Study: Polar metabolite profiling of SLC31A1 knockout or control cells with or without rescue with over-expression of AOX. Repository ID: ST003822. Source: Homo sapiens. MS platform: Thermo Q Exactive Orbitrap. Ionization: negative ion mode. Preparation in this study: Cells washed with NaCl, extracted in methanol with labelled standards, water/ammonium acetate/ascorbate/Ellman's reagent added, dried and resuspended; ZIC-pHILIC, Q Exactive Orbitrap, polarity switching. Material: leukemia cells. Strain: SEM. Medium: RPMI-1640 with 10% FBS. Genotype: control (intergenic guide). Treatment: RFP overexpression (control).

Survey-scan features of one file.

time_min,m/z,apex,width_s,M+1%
8.90,678.141,9.9e4,13,-
8.91,155.000,1.0e6,7,-
8.91,72.993,6.3e5,12,-
8.91,334.077,5.9e5,46,6
8.91,154.015,5.7e5,13,-
8.91,95.014,5.5e5,24,-
8.91,226.997,4.2e5,4,-
8.91,253.057,3.4e5,4,-
8.93,374.042,1.0e6,24,-
8.93,347.061,8.9e5,9,-
8.93,451.072,3.6e5,4,-
8.93,361.023,3.3e5,4,-
8.93,544.069,3.0e5,7,10
8.95,339.960,7.6e4,24,-
8.96,88.012,7.6e5,13,-
8.96,361.048,5.9e5,19,-
8.96,257.982,4.2e5,10,-
8.96,354.065,3.8e5,7,-
8.96,393.014,3.7e5,18,-
8.98,131.035,1.4e6,34,-
8.98,152.989,8.2e5,37,-
8.98,212.999,5.8e5,6,-
8.98,549.059,4.0e5,16,-
9.01,175.076,7.5e5,12,-
9.01,175.057,7.1e5,9,-
9.01,423.079,7.0e5,17,15
9.01,272.089,6.3e5,59,-
9.01,335.043,5.1e5,13,-
9.01,347.044,4.2e5,4,-
9.01,337.059,3.3e5,4,-
9.01,363.038,2.6e5,4,-
9.03,838.142,1.2e6,10,-
9.03,379.089,7.2e5,21,-
9.03,507.080,5.3e5,21,-
9.03,229.036,2.8e5,4,-
9.03,463.111,2.5e5,4,-
9.03,261.073,2.4e5,4,-
9.03,281.053,2.3e5,4,-
9.03,663.107,2.3e5,4,-
9.03,390.037,2.0e5,4,-
9.05,575.109,1.0e5,24,-
9.05,506.087,8.6e4,25,-
9.06,175.000,1.4e6,15,-
9.06,253.003,6.1e5,12,3
9.06,166.044,6.0e5,12,-
9.06,88.012,4.9e5,12,-
9.06,371.084,3.5e5,9,8
9.06,540.053,3.4e5,12,8
9.06,411.105,2.7e5,31,-
9.06,419.064,2.3e5,4,-
9.08,301.057,3.0e5,19,-
9.08,573.032,9.2e5,11,-
9.08,407.013,6.8e5,7,-
9.08,113.036,6.3e5,7,-
9.08,662.104,4.0e5,13,-
9.08,337.078,3.3e5,10,-
9.08,288.045,2.2e5,4,-
9.08,231.051,2.2e5,15,-
9.08,508.083,1.8e5,4,-
9.10,408.009,8.0e4,10,-
9.10,309.019,7.5e5,10,-
9.10,88.004,6.4e5,256,-
9.10,441.090,5.8e5,12,-
9.10,381.068,3.4e5,7,-
9.10,133.014,3.1e5,27,-
9.10,341.109,2.0e5,13,-
9.10,431.064,1.9e5,6,-
9.13,182.010,1.6e6,13,-
9.13,229.977,1.3e6,10,-
9.13,291.036,5.7e5,10,30
9.13,122.025,4.2e5,132,-
9.13,379.070,4.1e5,9,-
9.13,394.065,3.9e5,8,-
9.13,130.015,3.7e5,36,-
9.13,571.001,2.3e5,6,-
9.13,458.040,2.2e5,28,-
9.13,499.095,2.1e5,12,-
9.13,350.063,2.0e5,6,-
9.13,335.018,1.9e5,4,-
9.13,367.090,1.9e5,7,-
9.13,551.069,1.8e5,4,-
9.13,427.074,1.6e5,4,-
9.15,396.999,6.3e5,12,12
9.15,574.036,1.8e5,13,36
9.15,219.051,7.1e5,13,-
9.15,287.041,6.6e5,12,-
9.15,395.065,5.5e5,18,-
9.15,293.052,5.0e5,25,-
9.15,347.044,5.0e5,23,-
9.15,460.079,3.9e5,21,-
9.15,174.975,3.5e5,10,-
9.15,462.078,3.1e5,11,-
9.15,223.046,2.6e5,10,-
9.15,349.079,2.5e5,15,-
9.15,365.055,2.2e5,9,-
9.15,451.073,2.1e5,10,-
9.15,353.009,2.0e5,6,-
9.15,381.105,2.0e5,27,-
9.15,393.096,1.7e5,4,-
9.15,293.177,1.6e5,4,-
9.15,317.053,1.5e5,4,-
9.15,535.075,1.5e5,28,-
9.15,310.023,1.5e5,4,-
9.17,278.060,1.2e6,35,-
9.17,333.047,1.7e5,27,-
9.18,86.001,7.2e5,6,-
9.18,188.056,6.4e5,10,-
9.18,169.015,5.6e5,28,-
9.18,408.060,5.2e5,10,-
9.18,248.050,4.9e5,7,-
9.18,176.036,4.9e5,6,-
9.18,138.002,4.9e5,34,-
9.18,181.992,4.6e5,33,-
9.18,136.033,4.2e5,21,-
9.18,369.057,3.6e5,31,-
9.18,148.994,3.3e5,53,-
9.18,383.046,2.1e5,4,-
9.18,377.052,1.9e5,4,-
9.18,399.079,1.3e5,4,-
9.18,417.067,1.3e5,6,-
9.18,419.066,1.2e5,4,-
9.20,461.075,1.4e6,34,-
9.20,197.007,5.5e5,15,-
9.20,405.068,5.2e5,11,28
9.20,221.031,5.0e5,11,-
9.20,259.046,4.2e5,21,6
9.20,392.052,3.0e5,15,-
9.20,160.025,2.9e5,27,-
9.20,361.078,2.9e5,12,-
9.20,211.025,2.8e5,7,-
9.20,279.061,2.8e5,23,-
9.20,159.030,2.4e5,6,-
9.20,381.982,2.3e5,21,-
9.20,319.049,2.2e5,13,-
9.20,237.062,1.8e5,4,-
9.20,227.202,1.6e5,4,-
9.20,589.103,1.5e5,3,-
9.20,442.094,1.4e5,15,-
9.23,251.041,4.9e5,18,4
9.23,425.095,4.5e5,36,-
9.23,187.025,4.5e5,16,-
9.23,141.020,3.4e5,25,-
9.23,199.025,3.3e5,35,-
9.23,72.993,2.8e5,19,-
9.23,433.062,2.1e5,9,-
9.23,437.022,1.9e5,10,-
9.23,389.035,1.8e5,9,-
9.23,233.031,1.6e5,9,-
9.23,279.072,1.5e5,6,-
9.23,329.052,1.4e5,4,-
9.23,357.047,1.3e5,3,-
9.23,332.035,1.3e5,4,-
9.23,360.026,1.3e5,6,-
9.23,253.057,1.2e5,4,-
9.23,521.060,9.9e4,4,-
9.25,337.042,7.2e5,14,-
9.25,165.020,5.4e5,509,-
9.25,183.030,3.5e5,10,-
9.25,619.100,3.0e5,12,-
9.25,175.053,2.9e5,6,-
9.25,254.991,2.5e5,6,-
9.25,292.067,2.2e5,13,-
9.25,682.133,1.9e5,12,-
9.25,427.959,1.5e5,19,-
9.25,583.117,1.5e5,7,-
9.25,481.084,1.4e5,16,-
9.25,380.093,1.3e5,4,-
9.25,493.065,1.2e5,4,-
9.25,563.108,1.2e5,4,-
9.25,428.953,1.1e5,16,-
9.25,354.064,1.1e5,4,-
9.25,327.034,1.1e5,24,-
9.25,275.014,1.1e5,4,-
9.25,504.068,9.2e4,4,-
9.25,366.971,8.2e4,4,-
9.28,295.068,4.8e5,28,-
9.28,161.046,2.9e5,6,-
9.28,355.052,1.7e5,6,-
9.28,465.090,1.6e5,4,-
9.28,410.029,1.2e5,12,-
9.28,232.046,1.1e5,4,-
9.28,345.028,9.3e4,4,-
9.28,519.060,8.8e4,4,-
9.28,301.042,8.6e4,4,-
9.28,422.065,8.5e4,3,-
9.28,378.075,8.5e4,25,-
9.30,213.982,5.9e5,34,-
9.30,331.032,3.8e5,12,-
9.30,177.004,3.1e5,7,-
9.30,108.004,3.0e5,10,-
9.30,227.202,1.7e5,4,-
9.30,591.104,1.5e5,7,-
9.30,508.083,1.4e5,4,-
9.30,345.047,1.3e5,4,-
9.30,593.120,1.3e5,28,-
9.30,288.045,1.2e5,4,-
9.30,439.111,1.0e5,9,-
9.30,390.016,8.9e4,4,-
9.32,426.956,9.8e5,15,-
9.32,489.069,3.3e5,20,-
